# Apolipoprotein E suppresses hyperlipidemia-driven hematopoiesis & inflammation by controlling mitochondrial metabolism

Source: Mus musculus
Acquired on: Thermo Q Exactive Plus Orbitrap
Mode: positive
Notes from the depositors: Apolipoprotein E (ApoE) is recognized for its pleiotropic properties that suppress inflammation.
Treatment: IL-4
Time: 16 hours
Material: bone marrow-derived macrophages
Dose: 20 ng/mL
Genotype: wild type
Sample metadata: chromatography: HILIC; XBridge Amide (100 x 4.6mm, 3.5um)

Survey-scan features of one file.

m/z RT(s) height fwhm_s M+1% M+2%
663.0178 351 2.6e5 9 - -
663.1180 351 2.5e5 7 - -
649.8099 351 2.5e5 9 - -
645.4088 351 2.4e5 10 - -
658.6150 351 2.4e5 10 - -
662.8177 351 2.3e5 9 - -
685.6522 351 2.3e5 14 - -
676.1240 351 2.2e5 7 - -
710.1113 351 2.2e5 7 - -
684.9292 351 2.2e5 7 95 -
680.4271 351 2.2e5 10 194 -
671.8232 351 2.0e5 9 - -
689.4317 351 2.0e5 10 - -
658.3139 351 2.0e5 14 57 -
645.2075 351 1.9e5 7 - -
663.2188 351 1.9e5 12 - -
671.9241 351 1.8e5 9 - -
671.6228 351 1.8e5 9 - -
654.3136 351 1.7e5 9 - -
667.1206 351 1.7e5 9 - -
676.2260 351 1.7e5 7 - -
680.6256 351 1.7e5 10 - -
724.8971 351 1.6e5 9 - -
645.6085 351 1.5e5 10 - -
689.2324 351 1.5e5 10 - -
693.9375 351 1.5e5 7 - -
658.7162 351 1.5e5 7 - -
636.6026 351 1.4e5 10 - -
654.4127 351 1.4e5 7 - -
649.5099 351 1.4e5 7 - -
641.2052 351 1.3e5 9 - -
662.7185 351 1.2e5 7 - -
675.9229 351 1.0e5 12 - -
729.5668 351 1.0e5 7 136 -
667.7190 351 9.9e4 9 - -
744.4639 351 9.4e4 17 - -
203.0621 351 9.3e4 21 - -
734.4575 351 9.2e4 10 155 -
715.3365 351 8.8e4 10 - -
645.1083 351 8.6e4 12 - -
627.5959 351 8.2e4 7 - -
61.0399 353 2.8e5 22 - -
685.0293 353 2.1e5 9 - -
698.1369 353 1.5e5 7 - -
698.2359 353 1.3e5 7 - -
241.2037 353 1.3e5 15 - -
714.8912 353 1.2e5 7 86 -
102.0662 353 1.0e5 33 - -
697.9373 353 9.7e4 14 - -
754.1339 355 8.8e4 16 - -
241.0605 356 8.0e4 26 - -
132.1019 367 1.7e6 9 - -
526.3141 370 1.7e5 9 - -
158.1651 382 7.9e4 15 - -
146.1174 384 9.0e5 14 - -
146.1650 384 6.3e5 19 - -
186.9952 384 2.1e5 24 - -
237.9786 384 1.8e5 29 - -
148.9610 384 8.3e4 46 - -
240.0653 384 8.2e4 48 - -
152.0219 386 1.7e6 10 - -
136.0617 386 1.3e6 24 - -
222.0548 386 1.2e6 97 - -
172.1190 386 1.1e6 10 - -
222.0048 386 4.2e5 36 - -
182.0316 386 2.0e5 51 - -
257.0993 386 1.1e5 9 - -
166.0542 386 1.0e5 43 - -
126.0773 386 9.5e4 15 - -
154.0200 386 9.1e4 10 - -
132.9871 386 7.8e4 31 - -
262.9776 386 7.6e4 26 - -
753.3504 386 7.5e4 19 - -
183.0613 387 4.4e5 44 - -
114.0615 387 1.6e5 12 - -
260.1854 389 5.3e5 17 - -
177.0744 389 1.8e5 17 - -
229.1043 389 1.6e5 15 - -
150.1122 391 2.3e5 24 - -
213.1958 392 2.9e5 12 - -
823.5175 392 1.1e5 9 - -
114.0626 394 2.4e5 10 - -
151.0711 394 2.1e5 20 - -
137.0456 394 2.1e5 25 - -
788.0082 394 9.3e4 20 - -
86.0711 396 1.3e5 22 - -
114.0620 398 2.1e5 19 - -
114.0702 398 1.9e5 17 - -
114.0695 398 1.4e5 19 - -
208.0748 398 1.2e5 50 - -
115.0630 399 2.9e5 22 - -
116.1068 399 1.2e5 14 - -
397.1259 399 1.1e5 41 - -
438.2048 399 1.0e5 20 - -
240.0276 399 9.9e4 65 - -
304.2114 399 8.8e4 15 - -
200.0227 401 3.3e5 38 - -
199.0387 401 2.1e5 44 - -
184.0452 401 1.6e5 34 - -
124.0238 401 1.2e5 34 - -
